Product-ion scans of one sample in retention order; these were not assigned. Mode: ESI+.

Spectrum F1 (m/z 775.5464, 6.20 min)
773.507|17.98 737.504|20.62 679.457|22.80 621.420|31.79 563.378|33.11 505.339|33.98 503.330|20.62 447.292|44.95 445.266|16.44 389.257|50.63 360.248|17.98 331.213|19.08 302.714|18.86 302.205|22.58 273.184|47.58 244.164|61.18 235.161|30.05 233.174|36.18 215.146|100.00 206.142|16.88 186.121|87.70 175.133|60.55 157.120|16.22 157.100|23.24 117.088|62.94 115.074|29.39 101.092|29.83 99.079|21.92

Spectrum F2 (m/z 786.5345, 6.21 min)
786.536|100.00 784.884|3.94 784.544|11.51 784.210|10.74 784.054|8.65 784.016|4.63 783.895|7.26 783.692|3.09 783.534|16.76 782.513|5.48 752.661|2.70 679.471|3.48 606.536|3.16 603.482|2.93 563.370|7.34 505.333|7.18 447.300|2.86 365.137|14.37 337.104|6.02 292.218|3.32 236.167|4.02 233.177|4.79 221.137|3.16 219.118|4.40 215.143|8.50 203.153|3.24 159.136|6.18 117.091|3.94

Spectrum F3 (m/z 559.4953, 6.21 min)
557.408|2.59 556.695|2.77 556.413|2.13 539.422|2.13 524.069|2.03 499.390|2.96 498.974|2.40 454.241|2.96 431.204|2.68 393.212|2.22 313.316|8.41 282.285|3.88 265.029|3.42 260.239|2.96 255.257|4.44 237.110|2.68 199.146|2.03 197.224|7.21 172.132|2.87 171.137|100.00 155.183|3.60 141.161|3.33 127.145|2.49 117.089|10.44 99.114|7.30 97.060|2.03 85.096|11.74

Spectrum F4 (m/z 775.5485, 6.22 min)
773.517|26.83 737.502|32.91 680.463|25.88 679.450|36.43 621.421|52.39 563.371|37.38 561.362|23.00 506.341|31.64 505.335|43.77 447.297|42.82 409.271|35.47 389.248|31.30 331.232|50.49 302.709|25.88 302.206|62.30 273.186|47.92 244.166|70.26 233.172|46.97 215.143|73.49 186.123|100.00 185.112|34.50 175.130|42.48 159.136|25.56 157.120|32.91 157.104|26.83 117.088|85.94 101.093|23.96 87.076|31.64

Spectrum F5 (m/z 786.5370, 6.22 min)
786.538|100.00 784.724|1.72 784.536|6.15 784.193|5.40 784.060|2.82 783.874|7.21 783.601|3.68 783.530|10.99 783.043|2.47 775.325|1.72 589.548|1.77 505.362|2.32 447.308|1.82 445.240|2.22 366.138|1.66 365.136|6.05 349.162|1.72 332.218|1.72 301.198|2.42 273.184|2.32 233.180|2.42 207.142|1.82 184.081|2.42 159.140|4.39 157.124|2.12 138.091|1.77 101.093|1.61 99.091|1.66

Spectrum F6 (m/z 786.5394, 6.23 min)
786.540|100.00 785.036|2.15 784.554|6.76 784.198|4.61 784.069|3.65 784.035|3.59 783.870|3.77 783.647|3.23 783.571|8.14 783.539|8.26 770.938|2.33 662.521|2.10 621.427|3.11 563.363|2.39 543.377|2.10 473.359|3.11 445.256|1.97 389.771|1.97 389.274|2.57 365.132|8.68 337.108|2.45 273.183|2.03 265.260|2.03 233.171|3.23 186.121|3.71 175.136|4.13 149.059|2.10 117.088|2.39

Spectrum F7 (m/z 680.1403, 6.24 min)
677.484|6.53 677.445|7.57 603.434|4.64 524.340|3.72 438.789|4.57 438.297|4.70 380.247|3.30 367.140|5.61 366.139|26.66 365.137|100.00 351.232|3.17 350.731|2.99 342.221|3.85 339.110|2.87 338.110|10.61 337.105|56.30 286.854|3.66 273.193|3.36 247.835|3.54 215.149|3.72 196.155|3.05 186.123|2.93 175.128|4.76 133.082|2.93 117.088|8.91 115.072|4.27 101.092|4.57 81.027|2.81

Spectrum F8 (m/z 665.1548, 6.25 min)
663.522|19.07 663.452|29.57 662.462|10.48 661.476|22.34 661.364|7.73 607.389|11.68 483.351|7.90 425.316|16.66 367.269|11.85 365.138|8.07 349.258|13.75 291.214|24.40 273.205|10.83 262.194|13.40 233.174|88.82 206.787|6.87 204.155|30.25 195.148|22.34 175.133|100.00 166.126|28.69 157.118|10.65 137.105|38.67 117.089|69.78 115.072|26.64 108.083|46.73 101.092|9.11 99.076|25.44 87.040|24.91

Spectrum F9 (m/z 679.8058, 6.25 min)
621.418|4.73 603.449|7.65 574.892|2.92 505.332|4.29 495.324|3.30 467.827|3.30 447.298|5.10 389.250|4.23 380.243|4.42 367.149|2.92 366.142|22.77 366.096|2.92 365.136|100.00 351.237|3.55 338.109|12.19 337.103|42.09 273.184|6.71 267.185|2.98 247.830|4.54 244.164|3.11 233.178|4.66 217.176|4.48 186.125|9.95 177.117|3.30 161.114|3.30 157.101|2.92 117.087|3.48 87.038|3.92

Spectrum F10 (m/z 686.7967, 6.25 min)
686.799|100.00 684.644|10.82 684.490|7.58 683.545|22.29 666.638|8.22 604.455|8.01 603.408|14.93 518.396|7.79 467.318|8.01 445.265|6.71 439.363|8.01 411.356|8.87 384.404|6.93 365.142|8.44 337.100|6.49 291.217|8.66 290.161|6.49 282.067|6.93 256.148|8.44 233.175|11.04 218.100|6.49 205.089|6.49 186.121|11.25 175.129|9.52 159.137|8.66 117.087|10.82 108.079|6.49 95.045|6.71

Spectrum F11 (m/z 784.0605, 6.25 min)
782.493|41.24 782.300|42.25 782.092|60.81 781.566|66.98 777.404|40.20 705.040|35.04 696.307|34.01 628.869|36.08 505.351|52.57 415.372|45.36 365.143|100.00 360.251|34.01 337.100|42.25 323.229|34.01 318.110|34.01 291.219|50.52 273.189|46.40 262.200|33.00 233.171|82.48 206.130|33.00 186.122|57.70 178.134|38.13 173.115|33.00 167.142|39.17 159.138|91.76 157.118|65.99 133.087|34.01 117.088|82.48

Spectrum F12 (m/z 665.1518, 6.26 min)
663.645|7.14 663.529|18.43 663.468|24.08 662.358|9.47 607.376|7.81 465.339|8.97 407.291|7.97 367.268|15.45 349.263|10.13 337.116|12.29 291.222|20.10 248.165|6.65 234.178|7.31 233.172|45.68 231.155|11.46 204.160|8.64 176.134|21.92 175.132|100.00 166.126|32.23 157.119|31.88 137.103|42.36 117.088|90.04 116.078|13.95 115.073|42.53 108.082|52.64 101.089|6.98 99.077|17.94 87.038|17.94

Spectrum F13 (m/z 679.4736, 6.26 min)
603.448|4.27 564.368|3.31 506.347|2.61 505.335|2.99 496.837|3.38 495.328|2.61 467.810|6.88 467.304|4.59 446.222|2.74 438.787|3.25 438.284|3.06 409.301|3.19 409.264|3.82 367.143|3.50 366.139|21.72 365.138|100.00 338.105|16.63 337.103|49.37 322.719|3.06 286.857|3.57 267.179|3.50 233.173|3.50 233.153|2.74 215.145|3.63 186.123|7.14 175.133|8.28 117.086|6.88 81.025|2.93

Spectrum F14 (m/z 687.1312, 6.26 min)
687.135|100.00 685.420|12.37 684.615|10.48 667.652|8.18 666.656|7.34 604.432|13.21 603.449|19.29 499.687|9.01 483.358|9.44 402.256|7.34 342.316|7.76 337.103|9.85 291.221|7.76 291.161|8.18 233.176|13.21 227.120|7.34 217.182|10.90 215.152|8.39 207.144|8.18 203.095|7.97 193.770|7.34 181.091|7.34 175.131|29.35 159.134|7.76 146.109|13.62 117.087|16.36 115.073|8.18 81.027|15.72

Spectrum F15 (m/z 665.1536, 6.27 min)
663.543|14.99 663.500|16.55 663.448|20.86 662.474|9.12 607.396|10.56 483.352|8.08 367.263|7.56 343.208|6.91 291.218|34.03 233.177|31.42 217.181|8.87 205.154|7.69 204.156|26.34 195.145|6.65 175.131|92.19 173.120|6.91 166.153|7.04 166.127|33.64 157.120|22.68 137.104|39.62 135.097|7.43 118.091|10.82 117.087|100.00 115.072|26.59 108.082|59.08 101.094|20.86 99.075|9.65 87.039|23.21

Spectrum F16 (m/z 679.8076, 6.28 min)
563.377|2.71 554.885|3.35 505.340|3.22 496.822|3.35 485.844|3.16 467.313|4.77 447.294|3.22 438.280|3.48 409.778|4.51 409.269|7.86 389.256|3.74 366.139|24.94 365.137|100.00 365.081|2.90 338.105|14.31 337.105|49.22 306.211|3.48 267.183|4.19 248.165|3.87 229.157|5.03 204.151|2.96 186.129|4.83 175.132|7.34 159.137|3.48 157.104|4.77 117.086|8.89 116.076|2.71 81.026|4.96

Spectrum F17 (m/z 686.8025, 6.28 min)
686.801|100.00 683.544|7.07 666.642|7.93 651.842|7.50 603.445|11.78 525.838|7.28 496.335|6.85 465.788|8.35 447.310|7.50 423.367|8.35 396.353|6.85 349.253|7.50 349.201|8.78 328.186|7.28 309.231|9.64 290.175|8.14 219.117|7.07 217.177|16.06 204.154|11.56 194.106|8.78 186.120|9.42 176.131|10.71 159.137|11.36 157.117|6.85 137.101|9.21 133.082|17.56 117.089|29.76 108.083|8.57

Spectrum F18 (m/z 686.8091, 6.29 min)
686.801|100.00 684.651|6.76 684.545|7.56 683.538|11.11 679.450|4.24 668.505|8.36 667.592|4.24 621.423|4.35 617.061|4.93 603.441|4.93 563.387|6.76 337.110|7.44 291.218|7.91 247.830|7.33 233.171|6.87 217.181|6.18 215.154|5.50 207.145|4.93 194.110|4.81 175.130|9.74 159.138|5.38 157.115|4.58 137.105|6.41 118.088|4.47 117.088|18.67 115.075|6.30 101.090|7.22 87.041|6.07

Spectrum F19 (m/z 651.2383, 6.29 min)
649.442|12.14 339.111|5.84 338.108|33.67 337.106|100.00 117.088|2.71

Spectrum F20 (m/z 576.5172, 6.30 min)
576.516|18.23 574.427|16.66 573.556|13.54 573.406|13.02 559.511|26.56 536.237|13.54 411.365|14.06 393.020|13.54 340.075|14.59 337.109|35.94 319.185|26.56 307.168|15.62 293.210|13.54 278.217|12.50 255.990|15.10 233.152|24.48 209.119|14.06 205.202|13.54 201.957|12.50 197.252|14.59 193.118|12.50 184.210|13.02 181.076|12.50 171.138|100.00 153.107|13.02 107.080|14.59 101.056|14.59 85.097|25.51

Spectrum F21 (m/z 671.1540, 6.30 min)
563.382|29.61 505.341|41.94 447.298|46.63 389.254|31.67 302.207|26.39 279.197|34.01 273.187|39.60 251.184|22.88 235.159|26.68 233.172|51.03 224.170|27.86 215.148|50.44 206.139|26.39 195.803|47.51 195.149|35.47 186.123|59.81 175.132|64.21 166.124|91.21 159.133|24.93 157.121|29.61 137.104|94.43 118.092|26.10 117.089|84.18 115.073|38.13 108.084|100.00 108.068|20.83 101.092|29.32 99.077|36.65

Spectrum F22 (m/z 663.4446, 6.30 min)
663.453|50.93 609.410|7.67 608.391|15.20 607.385|28.32 552.334|8.92 551.333|32.50 495.260|21.34 439.204|14.37 383.146|7.53 367.265|10.60 349.260|11.58 262.195|7.25 234.179|14.37 233.174|45.19 231.150|7.95 204.152|13.81 195.145|10.88 175.132|60.11 166.128|19.95 159.128|9.77 157.118|29.00 137.104|43.24 117.088|100.00 115.070|25.51 108.084|51.90 99.075|30.54 87.040|23.71 75.036|7.95

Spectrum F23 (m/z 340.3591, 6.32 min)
340.360|100.00 338.346|32.93 338.314|4.75 338.103|42.43 299.850|7.71 295.072|5.04 243.101|8.31 228.235|7.42 194.863|5.64 179.152|5.94 167.153|8.31 163.075|22.25 149.134|11.57 128.106|5.04 97.094|6.82

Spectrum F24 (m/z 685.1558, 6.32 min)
683.547|100.00 683.424|32.97 683.026|34.02 681.438|35.04 634.147|30.93 531.332|31.95 393.129|30.93 389.253|36.08 380.748|30.93 368.271|32.97 367.270|41.24 367.147|34.02 337.103|38.15 325.213|30.93 290.148|32.97 271.160|40.19 204.158|32.97 193.770|30.93 175.135|54.63 166.126|51.54 159.137|50.50 137.105|77.30 124.073|34.02 117.096|49.46 115.064|36.08 108.083|30.93 101.093|45.37 99.077|36.08

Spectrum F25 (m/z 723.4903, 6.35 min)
687.443|3.25 686.442|9.50 685.438|26.66 665.462|8.56 664.458|43.82 663.454|100.00 663.330|2.31 608.396|17.49 607.393|42.97 552.332|14.98 551.331|27.81 496.271|4.14 495.266|21.96 440.207|5.28 439.206|6.86 383.142|9.17 307.111|2.03 175.134|2.64 137.105|2.84 117.087|9.78 108.082|2.35 101.091|2.76

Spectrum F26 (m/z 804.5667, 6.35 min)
801.563|18.69 800.555|19.40 737.502|35.06 679.459|17.05 563.386|29.20 505.329|13.78 503.319|14.49 447.304|29.91 389.252|13.55 371.238|13.78 331.230|22.90 302.210|66.60 291.213|18.23 273.191|19.15 244.169|17.53 243.159|13.55 233.174|48.83 215.143|48.61 186.124|48.36 185.114|20.56 175.129|71.24 157.122|32.01 157.104|14.72 117.089|100.00 115.073|36.45 108.083|18.23 99.077|39.48 87.039|18.46

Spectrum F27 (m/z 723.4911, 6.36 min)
686.442|8.15 685.432|24.16 665.458|14.21 664.461|44.95 663.454|100.00 609.402|3.19 608.397|20.23 607.392|44.24 553.338|4.24 552.333|17.32 551.329|37.30 496.274|7.06 495.268|24.87 439.204|8.86 383.135|4.87 175.134|3.76 159.137|2.02 117.087|3.99

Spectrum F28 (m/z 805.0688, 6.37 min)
802.878|25.76 801.556|28.83 621.422|67.48 563.376|34.35 561.354|30.05 505.336|32.20 447.286|23.01 445.278|29.15 389.251|26.68 360.258|28.52 331.221|27.91 302.207|32.81 291.233|23.62 273.189|100.00 264.179|34.96 244.164|88.33 235.162|29.76 233.171|71.48 215.144|61.33 214.136|30.37 187.124|27.00 186.123|93.55 185.114|23.32 175.130|59.18 159.135|22.71 157.121|37.11 117.088|97.85 99.077|42.94

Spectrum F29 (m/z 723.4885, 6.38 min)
687.451|2.14 686.441|8.52 685.434|21.30 665.458|12.88 664.457|40.33 663.455|100.00 609.398|2.94 608.394|19.71 607.390|47.61 553.348|2.83 552.334|14.69 551.330|29.30 496.269|5.17 495.267|14.15 439.205|4.13 383.137|2.79 233.175|2.58 175.133|3.67 117.088|2.00

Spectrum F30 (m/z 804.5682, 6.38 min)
801.588|26.44 801.540|37.74 737.502|42.97 679.462|39.40 621.418|56.20 563.378|52.64 505.333|41.04 447.297|25.34 446.286|26.17 389.262|39.11 302.705|24.52 302.210|34.16 291.218|61.13 273.184|82.08 244.167|55.66 243.158|25.90 233.172|36.08 215.144|95.31 186.125|85.40 185.118|28.37 175.132|98.88 159.138|28.66 157.121|44.90 157.102|28.37 117.088|100.00 115.072|27.54 108.082|39.11 101.092|26.44

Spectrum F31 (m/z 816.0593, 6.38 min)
816.059|100.00 814.545|12.22 814.080|3.03 813.894|3.03 813.642|5.14 813.576|7.36 813.070|6.22 726.834|2.74 663.447|4.85 621.417|3.03 555.874|2.68 525.342|2.63 496.332|3.83 438.286|4.57 389.247|2.63 363.918|3.25 357.072|2.68 262.192|3.03 247.829|4.11 233.174|4.34 215.143|3.71 186.126|2.97 175.132|6.16 159.136|4.68 117.089|3.60 101.091|3.08 87.040|2.74 81.030|2.80

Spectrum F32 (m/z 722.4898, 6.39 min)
686.433|3.47 685.437|19.37 665.459|13.07 664.456|51.22 663.454|100.00 609.397|5.20 608.394|19.80 607.391|52.98 553.336|2.73 552.330|12.44 551.329|34.72 496.270|8.52 495.267|27.20 440.206|3.49 439.204|13.18 383.144|7.84 327.075|4.13 233.177|3.22 175.135|2.17

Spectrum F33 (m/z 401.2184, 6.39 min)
399.316|28.32 399.206|11.60 393.771|8.87 390.207|14.33 389.714|11.26 387.002|20.14 378.999|9.22 378.003|22.86 377.012|15.36 368.991|20.14 367.986|12.29 359.000|9.90 358.000|43.68 355.667|9.56 354.688|10.24 354.176|21.15 353.677|51.17 353.181|99.66 352.680|100.00 349.987|9.22 298.991|9.56 259.052|9.90 248.064|8.53 197.987|9.22 163.074|11.94 105.032|14.67 101.083|9.22 91.053|9.56

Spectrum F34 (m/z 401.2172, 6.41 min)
399.308|42.55 399.265|14.28 393.209|11.49 391.216|9.94 387.008|22.99 380.686|9.01 379.001|9.31 378.014|22.99 368.997|22.36 368.000|31.37 360.178|9.63 357.998|9.01 353.677|29.49 353.182|42.24 352.999|12.42 352.680|100.00 351.832|14.28 348.982|8.70 347.994|16.46 346.996|8.70 336.998|9.01 333.843|9.63 316.947|9.63 278.089|19.57 187.079|9.94 181.971|9.31 173.072|9.01 163.074|17.40

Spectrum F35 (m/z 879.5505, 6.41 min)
877.651|3.50 868.489|2.84 837.033|2.27 822.889|2.94 822.022|2.27 814.504|2.46 798.285|2.65 793.829|2.46 763.447|2.27 685.429|2.75 607.398|2.27 578.392|2.65 561.425|2.56 553.362|2.27 483.353|2.37 465.339|4.07 386.219|3.03 283.051|3.22 262.193|2.27 257.161|2.75 224.044|2.46 219.014|2.18 218.108|10.80 217.168|3.98 217.104|100.00 186.121|5.87 175.128|3.03 117.086|6.54

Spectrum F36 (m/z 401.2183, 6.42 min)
399.314|28.20 399.256|11.77 389.710|10.30 387.006|9.31 378.993|9.31 378.006|30.88 376.997|11.03 368.002|18.38 360.193|9.80 359.000|6.86 355.186|12.26 354.685|8.58 353.682|17.41 353.176|19.60 352.680|100.00 351.860|8.83 348.982|13.96 323.234|7.60 319.985|7.60 316.983|7.35 315.981|6.86 284.973|7.11 262.024|7.84 190.172|7.11 181.981|6.86 163.069|8.83 116.967|9.31 115.961|23.78

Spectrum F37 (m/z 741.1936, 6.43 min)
505.102|11.98 504.106|24.17 503.109|42.04 431.092|11.36 430.091|20.25 429.092|33.98 415.033|14.56 360.029|6.40 359.030|17.36 355.071|25.00 344.969|8.06 341.013|7.54 313.112|8.16 302.065|7.03 301.056|11.36 300.063|24.28 299.061|100.00 281.050|12.08 265.189|7.03 240.091|6.30 239.092|23.35 233.175|10.02 175.131|11.88 167.055|19.12 159.133|9.19 149.043|8.47 147.066|7.95 117.088|11.05

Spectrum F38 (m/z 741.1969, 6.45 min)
738.588|8.12 724.583|12.74 663.461|11.94 506.122|9.23 505.108|10.35 504.107|35.99 503.108|48.10 430.084|23.25 429.087|52.05 415.043|17.20 369.126|8.92 360.027|16.25 359.034|20.23 355.066|18.63 301.062|12.59 300.063|46.17 299.064|100.00 281.052|14.01 262.251|10.35 241.091|16.41 239.094|21.66 233.175|13.22 225.037|10.51 175.134|26.12 167.056|16.25 149.041|12.42 117.088|16.09 87.041|7.80

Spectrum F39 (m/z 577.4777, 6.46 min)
577.485|100.00 575.504|6.13 575.411|11.07 575.040|4.35 552.346|5.14 550.095|6.32 496.282|5.73 461.352|4.35 453.289|5.73 426.287|7.31 414.392|4.54 412.191|4.94 411.198|4.35 399.018|5.33 337.118|13.64 319.186|8.70 314.297|5.33 311.311|8.11 302.022|5.14 299.311|11.86 293.161|5.53 261.117|6.13 187.025|6.72 165.091|7.71 155.107|5.33 129.050|5.53 127.072|5.53 123.113|5.33

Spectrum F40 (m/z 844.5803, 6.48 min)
844.584|100.00 842.902|11.42 842.590|17.99 842.537|16.96 842.234|23.88 841.864|13.49 841.601|11.42 834.218|12.81 822.895|12.11 774.480|13.15 621.412|11.77 459.297|13.15 365.133|32.52 348.202|11.07 337.102|11.07 322.226|11.07 265.200|15.22 253.141|11.07 217.186|20.76 196.137|11.07 194.143|11.77 175.128|12.81 167.129|12.11 159.134|22.84 131.112|14.54 89.055|11.77 87.004|15.58 81.027|12.46

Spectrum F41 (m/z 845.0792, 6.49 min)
845.087|100.00 843.562|29.26 843.323|12.44 843.247|7.31 843.117|14.63 842.914|9.76 842.583|19.75 842.253|9.02 842.103|11.21 841.912|13.16 841.596|11.95 816.557|8.53 737.507|11.71 621.406|11.71 612.330|8.53 467.319|7.31 365.141|13.66 317.890|7.31 309.227|7.56 291.744|7.31 291.216|17.31 233.173|10.73 196.131|7.80 181.048|7.80 159.138|7.80 157.118|8.05 117.086|7.31 88.044|13.16

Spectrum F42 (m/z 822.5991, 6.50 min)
599.443|13.38 483.362|17.20 367.273|17.41 349.263|16.77 320.235|19.53 291.216|76.03 262.197|51.37 253.189|21.66 233.175|100.00 231.162|14.44 224.164|14.01 217.177|12.52 207.146|11.68 204.153|26.32 195.150|21.66 176.134|12.10 175.130|49.68 166.125|32.91 159.137|29.52 157.119|15.92 137.105|32.91 117.087|80.03 115.071|35.45 108.082|36.94 101.093|23.14 99.077|31.64 87.039|28.88 81.062|13.59

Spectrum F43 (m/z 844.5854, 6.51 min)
844.580|100.00 842.675|8.90 842.604|18.78 842.248|13.51 842.113|9.06 841.904|8.73 840.671|10.05 840.640|5.77 795.979|6.43 757.599|7.58 698.457|5.77 657.221|5.60 541.395|6.10 384.213|5.27 356.887|5.27 291.226|6.76 277.214|5.60 235.161|5.44 226.171|6.26 217.182|7.74 215.173|6.43 157.120|10.38 157.102|6.10 137.108|6.59 117.090|17.80 116.074|5.27 115.071|11.37 108.083|5.27

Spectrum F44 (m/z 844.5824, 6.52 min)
844.576|100.00 843.069|5.86 842.610|15.62 842.573|12.11 842.248|6.38 841.881|5.60 841.598|5.99 840.917|8.85 775.485|5.73 679.468|6.90 505.333|4.82 485.340|4.04 476.865|5.47 452.320|5.34 418.295|5.21 343.903|3.90 315.200|4.43 243.155|4.82 233.174|4.95 217.177|7.42 217.107|4.17 213.836|4.82 207.856|4.17 196.158|4.17 185.112|4.95 160.142|4.17 133.084|3.78 101.091|6.38

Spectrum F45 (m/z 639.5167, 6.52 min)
639.519|100.00 637.738|5.08 637.531|5.96 637.393|11.48 610.234|5.74 603.413|5.30 598.267|5.30 520.438|5.74 497.757|5.74 423.259|6.84 397.360|5.52 345.253|4.64 337.105|9.49 326.204|4.86 325.202|21.63 311.271|5.74 307.265|6.62 299.231|4.86 268.170|5.08 267.024|5.08 259.181|5.52 252.206|5.96 178.123|7.29 166.127|6.62 159.119|4.64 158.989|5.08 108.085|6.18 101.091|6.40

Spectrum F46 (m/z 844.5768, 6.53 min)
844.580|100.00 842.743|2.12 842.603|6.37 842.559|6.37 842.427|2.24 842.219|3.16 842.140|5.45 842.102|6.60 842.062|4.93 841.674|3.79 837.042|2.12 792.765|2.29 682.076|2.58 588.347|2.41 545.375|2.12 372.238|2.29 367.285|2.41 338.110|2.70 281.872|2.12 233.173|3.44 217.178|2.29 215.138|2.29 204.152|2.47 203.144|2.01 175.130|3.56 159.136|3.73 137.102|3.10 101.094|3.61

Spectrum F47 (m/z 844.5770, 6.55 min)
844.579|100.00 843.065|3.02 842.888|2.74 842.592|9.43 842.256|2.19 842.096|10.96 841.915|3.67 841.657|4.39 841.577|2.52 795.545|2.14 680.492|2.08 679.463|4.39 621.419|4.61 563.418|1.97 485.361|1.97 389.255|3.45 365.132|4.22 273.186|3.18 240.799|2.14 233.174|4.39 204.137|2.03 195.791|2.19 186.125|2.63 178.102|2.80 175.125|2.30 157.115|5.43 117.086|2.19 101.093|3.02

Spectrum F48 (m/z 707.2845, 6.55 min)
705.673|7.72 705.495|8.06 684.401|5.83 521.370|4.80 421.248|4.63 379.143|6.35 366.140|30.03 365.135|100.00 349.133|4.63 337.111|16.47 321.226|4.63 317.181|5.83 313.197|5.83 266.191|5.15 240.026|4.29 236.168|5.15 228.114|6.17 195.117|4.29 188.144|4.46 167.132|5.32 166.127|5.66 159.138|7.37 140.104|5.32 137.098|4.29 119.094|4.63 117.105|5.66 117.090|7.89 101.070|4.80

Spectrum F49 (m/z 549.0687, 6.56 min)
536.989|12.83 528.367|8.55 527.012|12.50 515.839|8.22 494.986|8.55 485.337|8.55 458.117|9.54 349.253|20.40 338.114|13.49 309.229|12.50 305.130|8.55 291.249|10.53 267.051|9.54 234.180|14.81 233.174|14.48 204.155|14.15 203.091|9.21 175.132|91.11 166.125|20.07 159.133|8.22 137.106|73.05 135.101|8.55 133.083|9.21 117.088|62.50 115.071|17.43 108.083|100.00 101.091|16.44 99.075|22.36

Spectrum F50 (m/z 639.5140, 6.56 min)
639.522|100.00 637.670|12.29 637.205|4.15 602.893|5.71 565.233|4.50 562.474|6.23 525.333|4.67 509.417|7.09 456.825|4.84 456.326|5.88 423.366|4.32 353.266|4.15 339.293|4.15 338.113|3.98 337.101|5.71 325.166|4.84 323.143|5.19 307.266|5.36 290.200|5.88 282.286|4.84 260.082|3.98 221.113|5.19 197.107|3.98 195.107|4.50 158.988|3.98 139.067|3.98 124.080|4.67 113.093|5.54

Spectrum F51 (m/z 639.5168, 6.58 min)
639.517|100.00 637.535|4.18 637.485|2.28 637.420|5.32 636.631|2.37 636.476|2.66 620.656|2.94 618.869|2.85 615.015|2.47 592.025|2.28 579.352|2.37 560.436|2.94 541.395|2.47 502.363|2.28 472.756|2.47 387.125|2.66 337.099|2.66 326.203|2.28 325.193|2.94 313.314|3.32 295.194|3.23 256.291|2.28 203.194|2.75 159.022|2.85 157.123|4.27 133.079|2.28 122.998|2.47 118.092|2.28

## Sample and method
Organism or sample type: Homo sapiens
Mass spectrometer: maXis
Study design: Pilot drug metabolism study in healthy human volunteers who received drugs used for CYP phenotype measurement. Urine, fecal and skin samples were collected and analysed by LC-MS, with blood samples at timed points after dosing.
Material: skin
Clinical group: healthy
Title: DrugMetabolism
MassIVE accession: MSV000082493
